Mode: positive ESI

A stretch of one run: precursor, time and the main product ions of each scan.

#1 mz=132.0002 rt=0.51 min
-----
124.972 ... 0.21
118.051 ... 0.32
106.960 ... 0.25
92.047 ... 1.00
-----

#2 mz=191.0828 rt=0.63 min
-----
174.070 ... 0.11
173.068 ... 0.87
145.073 ... 0.29
132.062 ... 0.10
131.057 ... 1.00
-----

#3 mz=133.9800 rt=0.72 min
-----
133.979 ... 1.00
116.930 ... 0.16
115.969 ... 0.21
92.049 ... 0.15
-----

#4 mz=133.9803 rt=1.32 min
-----
133.980 ... 1.00
124.975 ... 0.53
115.970 ... 0.29
106.963 ... 0.14
103.994 ... 0.17
-----

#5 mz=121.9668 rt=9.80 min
-----
121.966 ... 0.24
107.073 ... 1.00
106.064 ... 0.13
-----
